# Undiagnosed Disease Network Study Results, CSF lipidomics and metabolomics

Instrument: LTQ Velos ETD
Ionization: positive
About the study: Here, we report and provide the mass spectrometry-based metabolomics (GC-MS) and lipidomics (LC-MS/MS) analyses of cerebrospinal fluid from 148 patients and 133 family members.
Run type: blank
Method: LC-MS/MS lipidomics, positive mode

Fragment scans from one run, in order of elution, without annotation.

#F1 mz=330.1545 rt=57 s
207.1515;999
313.1328;489
185.9742;278
272.2334;180
312.1752;156
145.0898;65
233.8164;58
267.1677;54
244.7699;52
295.2209;47
268.2732;46
107.0806;39
270.2287;35
271.1588;34

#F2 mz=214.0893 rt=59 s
197.1878;999
150.0517;260
186.0582;204
196.0960;195
142.0917;172
114.0073;158
157.9366;154
136.0820;139
140.9528;110
115.0670;106
178.2001;92
71.9077;77
97.1054;73
98.1101;48

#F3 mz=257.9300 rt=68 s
241.1777;999
240.1498;460
99.0846;243
216.9728;130
239.0651;125
222.0390;92
186.2352;79
224.2004;72
212.0802;67
201.1245;61
197.1567;59
164.1509;58
213.1605;57
169.9160;50

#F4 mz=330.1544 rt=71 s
207.0792;999
186.0807;284
312.3142;273
313.1225;190
272.1854;99
268.2130;79
256.1554;73
266.9020;67
170.1814;65
186.9336;58
169.0330;58
288.0760;55
253.0243;48
145.1576;48

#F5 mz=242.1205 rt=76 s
181.9908;999
225.1529;963
224.2014;565
242.1210;549
70.0301;175
126.0769;169
168.1653;155
110.1305;142
140.0158;124
200.1201;114
81.0083;103
112.0697;68
120.8840;63
184.1042;62

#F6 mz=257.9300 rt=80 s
241.0992;999
240.2695;687
217.0146;150
164.0966;140
98.9700;137
141.0029;122
157.8750;104
105.9795;103
239.1004;99
155.0425;90
85.0069;82
186.0869;73
111.0777;63
144.8695;58

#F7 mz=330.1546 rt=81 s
207.1387;999
186.0433;346
313.1055;234
312.1220;128
245.0761;112
289.0637;100
272.2672;98
269.3109;77
252.7296;68
287.1380;66
207.8749;66
297.2654;66
145.0940;59
223.1592;57

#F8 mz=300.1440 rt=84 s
282.1407;999
283.0564;925
240.8305;219
106.1427;182
224.9538;141
186.1491;137
265.1807;135
130.1214;126
165.0344;105
201.0431;99
180.8761;91
123.0912;83
132.9502;78
126.0038;74

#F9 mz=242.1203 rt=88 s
224.1221;999
225.1540;416
182.1721;195
196.1271;130
205.9502;129
199.9952;97
200.9991;86
198.0038;84
186.1931;70
178.0987;65
172.9986;57
213.1227;52
197.0235;45
156.0415;45

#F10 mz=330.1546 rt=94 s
207.0353;999
313.1340;573
186.0115;173
312.1895;166
272.1482;162
145.0444;159
165.1461;144
182.1446;90
258.0676;83
167.0616;82
269.9354;76
270.9867;75
139.0456;74
284.2348;71

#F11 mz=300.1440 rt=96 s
300.1453;999
282.2174;243
283.2381;182
240.0773;47
241.1771;31
215.0766;28
258.3151;26
270.3035;25
265.2313;21
225.1808;20
212.1717;18
112.1079;18
105.9945;17
268.2066;15

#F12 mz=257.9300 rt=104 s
241.1623;999
98.8743;450
239.0991;279
216.9394;262
216.1288;175
103.0145;137
230.1890;115
117.0578;111
131.9496;108
116.0161;102
110.9966;99
186.0962;79
197.1277;67
128.1715;66

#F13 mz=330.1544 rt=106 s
207.0548;999
313.0302;362
186.0438;179
267.0109;156
271.9772;142
312.1616;110
295.1374;105
289.1452;99
286.1366;79
124.0723;66
272.8702;64
257.9332;61
285.2826;56
169.1165;55

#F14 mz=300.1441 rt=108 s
282.2368;999
283.1489;863
228.2389;352
224.2276;174
168.2000;170
244.1962;139
270.3041;135
222.1747;129
164.9600;128
242.8474;112
198.1243;111
254.1048;108
179.1496;108
265.2597;90

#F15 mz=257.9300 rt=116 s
241.2505;999
240.1500;863
99.0144;259
198.0296;233
110.9988;231
226.1754;198
177.0726;183
199.8542;174
147.1750;170
135.1552;165
117.0913;162
125.0056;159
223.0893;136
193.7784;119

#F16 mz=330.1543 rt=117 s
207.0252;999
313.1282;503
312.0659;315
272.0385;296
185.9441;278
301.9677;103
145.1412;94
206.1207;90
255.0993;83
143.1115;79
265.1863;65
271.0989;63
268.8341;63
269.7754;63

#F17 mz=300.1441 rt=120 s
283.1429;999
282.1925;586
240.0865;226
212.1888;129
264.9208;126
188.1820;99
236.7918;92
139.1814;89
255.0825;86
200.2218;85
256.1848;80
199.0984;79
179.1540;71
109.0798;66

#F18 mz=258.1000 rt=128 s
241.0884;999
98.8782;489
239.9392;488
186.1320;224
212.1975;196
199.1934;140
223.1241;139
216.9392;105
196.8255;98
213.0987;89
146.9259;82
155.9395;82
120.9418;80
170.0097;74

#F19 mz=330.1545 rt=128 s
330.1552;999
186.0579;114
145.1042;79
250.9530;16
258.0975;13
207.1238;12
267.8826;9
249.9520;8
249.8720;7
165.1133;5
124.0865;5

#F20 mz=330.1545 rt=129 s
207.1182;999
313.2153;434
312.1511;426
186.0041;225
271.9534;157
284.2593;121
258.0925;119
235.8927;106
270.0693;79
210.0665;77
253.1418;75
288.2270;66
254.0235;58
267.2055;53

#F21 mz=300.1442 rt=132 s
283.1124;999
282.1990;690
265.1670;205
168.0010;162
240.8496;162
123.0352;140
264.1385;129
243.2624;116
244.2259;105
167.0279;98
96.9507;87
240.1092;85
194.1609;82
154.0503;82

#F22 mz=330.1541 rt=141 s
330.1557;999
186.0580;128
145.1042;77
207.1239;17
258.0981;14
124.0868;6
267.8838;6
165.1132;6

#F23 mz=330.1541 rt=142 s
207.1134;999
312.1681;390
313.2234;315
186.1339;211
169.1950;115
284.1531;88
145.0197;68
269.1668;67
267.1389;63
270.1739;61
173.0255;51
187.8373;51
271.6966;51
189.1105;43

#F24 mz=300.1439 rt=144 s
283.2540;999
282.1019;422
168.0484;126
268.3168;54
265.1753;49
198.1296;49
222.2034;48
237.0482;44
246.2285;37
183.0819;33
264.3222;26
244.1401;25
106.0426;25
230.1018;25

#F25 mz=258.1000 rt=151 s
104.1297;999
241.1334;361
240.0194;207
119.1192;49
173.0684;35
226.1198;34
216.1518;31
213.0917;30
184.0349;30
198.0667;26
186.1127;26
195.9785;21

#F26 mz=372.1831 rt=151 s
372.1824;999
330.8463;63
329.8386;47
347.8487;39
186.0580;24
312.8343;21
128.9533;15
260.8773;8
228.1046;5

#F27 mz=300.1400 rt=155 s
282.2881;999
283.3500;944
164.8947;545
217.0062;448
218.2600;252
155.1764;231
135.0608;214
99.1172;165
211.1562;142
251.1895;134
257.0035;129
194.0794;126
142.1399;119
138.1824;108

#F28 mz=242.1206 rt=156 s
224.1268;999
181.9794;975
228.0280;381
211.1198;319
225.0897;256
207.1377;198
160.0530;136
206.1367;129
209.9985;119
200.9439;96
200.0459;94
120.9976;86
172.1628;78
145.0619;72

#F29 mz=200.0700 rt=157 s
181.9841;999
165.1630;296
139.9367;233
141.0039;204
159.9381;200
168.1215;117
112.0170;96
142.0149;72
147.0991;64
157.9461;52

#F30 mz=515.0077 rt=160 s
186.9952;999
268.9984;483
104.9921;343
268.9174;26

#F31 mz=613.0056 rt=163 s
226.9877;999
268.9982;399
186.9952;310
241.0033;188
144.9849;134
104.9920;129
515.7213;62
570.7268;50
533.7343;49
308.9913;41
128.9530;40
390.9918;26
158.9997;25
453.7729;23

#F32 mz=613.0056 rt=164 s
554.8829;999
568.8537;596
530.9177;155
552.8554;35
553.5900;34
448.8914;33

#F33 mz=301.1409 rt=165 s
269.1152;999
240.2181;281
213.1294;100
219.0630;88
283.2903;83
245.1098;76
164.9371;49
269.7963;41
255.1999;40
258.9082;35
241.1194;29
153.1065;29
242.9385;25
181.1950;24

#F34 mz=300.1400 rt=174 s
283.0870;999
282.1939;935
164.9585;727
255.1710;341
254.1397;306
265.1968;236
191.2254;232
270.0436;220
211.9821;188
81.0038;176
158.9950;167
241.1781;167
138.0225;155
124.9239;137

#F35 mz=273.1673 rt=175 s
255.0950;999
256.2857;338
201.0673;290
215.0556;262
231.1808;255
257.0427;243
228.9772;242
227.2127;230
209.1339;213
155.1002;157
149.8921;147
212.2044;131
198.1372;121
207.2662;104

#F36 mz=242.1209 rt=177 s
224.0748;999
181.9376;980
210.1336;494
200.0356;360
200.9274;239
207.1610;169
196.9581;161
206.2135;157
237.0936;131
137.1579;105
208.2013;102
224.9786;102
166.0781;98
165.1077;97

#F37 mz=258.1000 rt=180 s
241.1651;999
99.0552;507
240.1701;389
216.9728;214
186.0016;213
223.0456;104
235.2152;88
213.7762;81
157.1435;79
107.0915;76
127.1712;73
141.8300;70
199.0805;62
128.9941;59

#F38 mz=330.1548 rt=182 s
330.1539;999
207.0441;841
312.1593;276
295.0673;200
186.0578;160
313.1369;159
272.2693;141
244.8184;120
145.0448;100
271.2984;75
268.2048;65
168.8004;56
140.1788;54
253.1730;53

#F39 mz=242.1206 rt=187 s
182.1247;999
224.1422;976
226.0640;816
225.2267;528
207.2425;482
200.9668;437
153.9908;286
184.1459;224
213.9014;198
125.0174;193
152.8393;184
200.0117;164
185.1097;155
111.0563;118

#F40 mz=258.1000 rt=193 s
241.2302;999
240.2798;912
223.2728;531
98.9826;389
216.9672;278
198.0909;178
125.0516;143
214.2584;136
122.0461;134
213.0439;130
108.9627;110
230.0682;98
142.1418;94
211.1783;87

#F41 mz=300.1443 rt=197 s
283.0746;999
282.0475;487
240.0554;344
264.2167;164
182.0733;115
242.0504;110
193.1909;104
254.1053;80
122.0826;77
258.2800;74
270.2166;69
265.1072;65
224.1049;63
169.0053;55

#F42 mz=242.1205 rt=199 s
224.1253;999
225.0036;447
206.1587;158
182.0079;156
200.7707;138
138.9782;123
138.0024;79
142.1869;76
215.1115;75
144.0304;75
193.9961;71
118.9976;70
58.0814;57
171.0076;47

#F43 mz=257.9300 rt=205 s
241.2386;999
240.1875;502
216.9271;455
198.1144;344
197.1219;230
226.0887;147
169.0287;139
106.0780;132
223.0383;132
213.1509;128
180.1119;105
158.0966;102
239.1695;101
199.1240;96

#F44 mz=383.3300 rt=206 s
365.0791;999
284.9577;254
322.9686;126
366.1137;119
157.1041;82
163.1406;63
253.3066;60
247.2359;59
193.1700;52
295.3279;49
355.3510;38
324.0443;36
341.3639;36
237.1634;34

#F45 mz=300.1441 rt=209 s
300.1407;999
282.2864;240
283.2691;135
240.0849;77
164.9523;63
212.2136;57
269.2396;40
128.0539;39
236.9603;25
139.9983;24
241.2209;23
264.2601;23
123.8835;23
251.2685;22

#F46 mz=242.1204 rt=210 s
224.1676;999
182.1706;434
225.1812;411
186.1165;402
210.0504;266
142.1006;154
192.0891;151
200.9953;145
207.1778;141
170.0093;138
140.1068;135
154.1473;122
215.0363;121
183.9259;119

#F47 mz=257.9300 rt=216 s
241.1729;999
240.2773;870
216.9142;591
98.9972;431
239.2195;330
124.1394;263
230.1610;227
158.1319;179
223.1888;155
144.0926;146
226.2061;130
214.8641;94
90.1044;90
73.0937;87

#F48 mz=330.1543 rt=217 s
207.2032;999
312.3753;232
268.2830;182
313.2057;160
272.2325;157
244.9043;78
284.1617;76
186.1201;73
145.0453;65
164.9088;61
273.0802;47
197.8940;40
270.2359;40
295.2302;40

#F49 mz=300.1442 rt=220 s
283.1463;999
254.2368;289
240.2176;249
170.1215;127
200.2207;127
226.1933;115
254.9532;93
182.1740;83
90.0971;78
238.1962;76
188.1194;72
258.0912;71
112.0600;69
92.8696;69

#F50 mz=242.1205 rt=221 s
224.0989;999
182.0388;527
183.1552;405
225.1491;382
140.9724;127
154.1567;112
160.0136;106
139.1604;97
198.2003;96
81.0740;79
143.9919;76
100.0272;76
167.0748;70
179.1081;65

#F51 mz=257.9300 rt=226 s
240.1169;999
241.1757;976
226.0810;483
214.8858;423
239.2691;403
184.1008;320
213.1319;304
198.9078;297
210.1150;270
200.1553;233
98.9566;232
230.2058;211
172.9489;201
201.0554;180

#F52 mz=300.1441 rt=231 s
283.2379;999
282.2896;632
254.1344;175
241.0811;92
255.3152;79
224.1433;69
237.2053;68
272.2364;60
106.0551;59
210.0877;49
226.9192;48
178.9196;46
284.1638;45
162.0842;45

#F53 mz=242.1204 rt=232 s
182.1919;999
224.0731;768
225.1765;704
199.9762;324
210.2273;268
168.1547;225
154.0741;219
201.0928;211
181.1009;162
184.1380;160
140.1031;133
196.2270;129
170.1454;121
107.9608;109

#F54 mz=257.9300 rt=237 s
241.1555;999
240.1415;668
239.1793;282
229.2483;215
216.9033;213
156.0285;154
145.0651;140
193.2159;119
199.0028;109
216.1624;99
167.9950;74
131.0645;69
213.2681;66
111.0635;64

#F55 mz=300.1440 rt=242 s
283.0464;999
282.1879;884
122.9773;219
254.2598;214
241.1221;142
163.9180;126
200.0640;112
168.1978;104
264.1078;94
242.1554;90
237.1653;88
246.2415;87
113.9505;86
165.0521;78

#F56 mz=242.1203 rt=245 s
225.0708;999
224.0803;950
182.2182;411
184.1921;167
196.1923;157
199.9698;120
197.1053;106
130.0473;104
198.1024;103
214.2272;102
133.9299;98
223.1031;92
142.0375;90
114.1306;89

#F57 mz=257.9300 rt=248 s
241.0643;999
240.1452;453
182.9825;153
223.2823;141
197.0516;135
167.1093;124
239.2292;118
216.8621;115
145.1190;100
99.0054;93
212.1049;80
213.9188;70
225.2078;67
215.2101;65

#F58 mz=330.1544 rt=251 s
207.1285;999
268.3198;229
186.0797;229
313.1488;229
269.1270;159
270.2686;101
312.3246;93
216.8872;82
169.0936;78
272.1082;77
200.0985;69
244.7732;68
253.8466;65
96.0863;64

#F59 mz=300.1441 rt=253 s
300.1420;999
282.0909;329
283.0933;290
240.9359;70
212.1400;69
258.1845;46
240.2532;43
168.0868;39
226.2655;39
263.9962;37
220.2206;37
236.1793;34
124.0610;33
254.2886;31

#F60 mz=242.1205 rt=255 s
224.1702;999
225.2097;632
182.1774;270
154.1181;210
181.1590;195
214.0800;144
184.2318;136
172.0811;123
183.0603;111
152.1145;97
156.9615;89
210.0717;81
130.1262;73
189.1974;73

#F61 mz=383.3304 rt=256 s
365.0767;999
285.0891;333
366.2019;182
322.9420;182
341.3242;88
123.0899;86
325.2224;85
225.2210;65
157.0591;61
262.9708;59
281.1036;53
239.1460;51
197.1378;51
347.2554;50

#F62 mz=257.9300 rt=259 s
241.1407;999
240.2197;655
216.1412;357
200.0999;325
216.9181;273
239.0522;255
212.2607;153
184.1021;147
98.9850;108
99.8866;104
171.8439;100
186.0045;96
183.1282;95
228.1171;89

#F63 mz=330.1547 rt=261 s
330.1556;999
186.0582;121
145.1044;74
268.2636;14
207.1239;13
258.0977;12
124.0869;7
165.1132;6
269.2671;6

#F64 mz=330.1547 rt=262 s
207.1076;999
313.1738;439
312.0792;422
268.2695;416
186.0897;404
272.1435;363
269.2056;254
295.0199;199
217.1148;126
145.0809;105
186.9022;102
294.1166;100
218.0222;78
254.0846;74

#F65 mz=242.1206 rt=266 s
224.1799;999
182.1119;529
225.0503;470
206.2381;329
154.0531;221
137.0802;207
125.9055;202
80.9876;186
184.0495;132
184.9738;127
170.1424;107
186.1848;89
189.1478;80
137.8866;80

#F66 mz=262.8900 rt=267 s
245.0665;999
164.8013;190
216.8833;108
204.9238;70
221.1350;64
123.1259;63
246.1328;58
109.0817;56
191.2192;52
167.1879;51
151.1462;46
203.2286;43
189.1225;41
175.1317;39

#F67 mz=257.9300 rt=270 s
241.1609;999
240.2683;438
223.2249;186
217.0319;177
145.1201;123
215.1153;115
132.1422;101
212.0457;86
200.2256;85
176.0507;69
201.2126;63
216.2414;63
193.0186;62
117.0113;59

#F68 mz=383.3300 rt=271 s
365.0725;999
284.8234;273
322.9659;151
366.2166;104
247.2642;86
156.9147;86
347.2052;82
337.3334;62
145.1225;60
253.2058;51
324.0230;51
123.0530;49
229.1826;49
295.2419;44

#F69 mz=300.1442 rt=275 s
283.1115;999
282.1772;457
272.2297;165
136.9822;164
241.0944;135
164.8934;133
284.1036;132
240.2404;131
265.0096;130
247.0363;118
235.9564;102
280.7946;73
111.0615;64
157.1939;61

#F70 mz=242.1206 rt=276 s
224.0023;999
225.0970;592
200.2267;478
182.0710;458
123.0610;285
153.9702;271
210.2588;157
214.1481;154
196.0418;123
184.0775;104
122.1038;102
140.0911;78
195.1750;65
205.0503;61

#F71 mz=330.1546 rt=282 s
330.1553;999
186.0580;122
145.1042;82
268.2630;18
207.1238;16
258.0972;11
269.2663;9
165.1128;7
124.0869;7

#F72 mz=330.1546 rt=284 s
207.0729;999
268.2034;496
312.1485;284
269.2737;247
313.1652;213
298.0794;198
186.0458;117
272.1901;106
255.0711;93
284.0782;79
257.9356;70
84.0901;64
245.0202;61
270.1253;59

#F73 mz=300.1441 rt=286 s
283.0841;999
282.2221;796
168.1123;268
212.1174;209
240.0385;165
255.8378;133
226.1732;113
272.1926;102
239.0558;96
177.0004;94
165.0382;93
97.0332;92
241.0104;88
241.8853;87

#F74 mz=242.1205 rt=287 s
225.2530;999
224.0923;774
182.1004;415
184.0546;110
200.9560;89
196.1968;78
207.2335;69
209.1812;69
200.0266;68
164.0898;64
186.1083;61
95.0895;58
182.9690;54
153.0231;51

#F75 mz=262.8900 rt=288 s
245.0031;999
164.8839;186
123.0475;124
189.2266;107
227.0843;86
219.1451;70
217.1365;67
137.0957;62
125.0125;49
234.9673;47
171.1153;40
150.9912;38
163.9980;35
185.1166;34

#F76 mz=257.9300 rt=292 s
241.2008;999
216.8460;876
239.1100;520
213.2172;319
174.1345;308
186.1543;234
146.0008;226
123.0325;213
114.0993;203
211.0746;199
229.1664;182
214.2097;151
199.9849;143
139.1030;139

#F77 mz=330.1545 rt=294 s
207.0883;999
268.1857;636
269.2148;422
313.0842;311
312.1196;270
186.0194;246
294.8396;120
152.9469;118
270.1644;115
244.8812;110
258.1291;108
298.0029;108
284.2976;88
146.8262;84

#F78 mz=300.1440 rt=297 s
283.1037;999
282.2514;840
265.2808;145
239.8078;118
258.1184;109
254.1751;90
171.0809;89
284.1826;86
100.9408;85
187.1412;48
179.1735;45
125.0231;43
218.2668;40
258.9561;38

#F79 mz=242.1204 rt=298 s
224.0007;999
225.1558;503
181.9172;437
182.9654;234
200.8823;157
196.1500;153
169.2080;112
100.0676;106
240.1029;100
185.1552;97
98.0694;96
214.0903;96
184.0905;87
170.1047;82

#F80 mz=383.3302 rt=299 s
365.0921;999
322.8448;248
366.1412;212
284.7249;200
347.2415;115
247.1573;97
163.0498;92
175.0825;77
243.1314;74
295.2314;72
137.0607;67
157.0571;62
106.9853;60
298.8080;52

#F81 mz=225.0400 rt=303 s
209.0288;999
166.9574;276
211.0081;170
165.0542;65
125.0706;32
208.0324;29
164.9292;28
207.1360;25
124.0877;22
207.1510;22
105.0331;20

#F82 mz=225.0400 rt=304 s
208.9621;999
207.1263;331
211.0203;193
208.0713;93
165.1468;51
183.1299;47
137.1084;47
188.9697;46
179.2227;41
151.0914;32
197.1468;28
152.9724;28

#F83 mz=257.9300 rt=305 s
241.2009;999
240.1871;575
239.2821;197
199.1142;109
216.1842;109
132.0175;88
172.0162;87
223.1248;78
138.0352;73
147.0244;69
212.0917;66
145.0719;64
235.0231;61
196.1674;55

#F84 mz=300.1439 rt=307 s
283.1325;999
282.1775;725
284.0835;537
168.1554;442
258.1664;195
224.1531;168
256.0036;165
240.9888;152
209.1652;119
134.9995;95
265.2102;83
222.2707;83
210.1939;78
208.0892;74

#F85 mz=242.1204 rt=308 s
224.0679;999
182.1158;872
225.1161;536
207.2003;366
200.2530;359
214.0784;356
81.0008;271
186.0191;235
137.9580;189
135.1429;125
212.1872;111
180.0410;105
166.1597;100
183.1003;91

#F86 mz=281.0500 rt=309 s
263.2480;999
207.0759;423
206.2201;380
245.1219;250
221.0522;162
205.1715;161
151.0441;148
223.1810;124
123.0488;124
235.1080;115
149.0918;96
165.1088;79
179.2052;70
239.1230;62

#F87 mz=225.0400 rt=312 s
209.0289;999
166.9572;211
211.0085;181
165.0556;37
207.1496;27
164.9299;26
166.0585;23
124.0869;22
105.0336;20

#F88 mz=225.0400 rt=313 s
208.9596;999
207.0365;305
211.0134;211
209.7600;73
165.1135;62
179.1546;43
197.0197;36
189.1727;33
166.0084;21

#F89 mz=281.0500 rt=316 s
263.2561;999
207.1549;566
206.0211;382
245.2761;350
122.9534;161
204.9335;161
253.1896;138
223.1996;115
221.0379;106
225.0312;99
137.0186;94
246.3072;74
237.1970;73
151.1453;72

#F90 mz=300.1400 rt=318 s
283.1227;999
282.0901;959
284.0598;847
240.2201;393
168.1459;204
269.3150;163
183.0268;153
164.9623;127
163.8362;114
179.1693;96
241.1292;93
123.9186;89
265.3081;88
281.2711;86

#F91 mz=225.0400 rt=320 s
209.0288;999
166.9572;234
211.0083;179
105.0321;52
207.0299;39
97.0189;32
152.8554;29
189.1973;28
190.9951;24
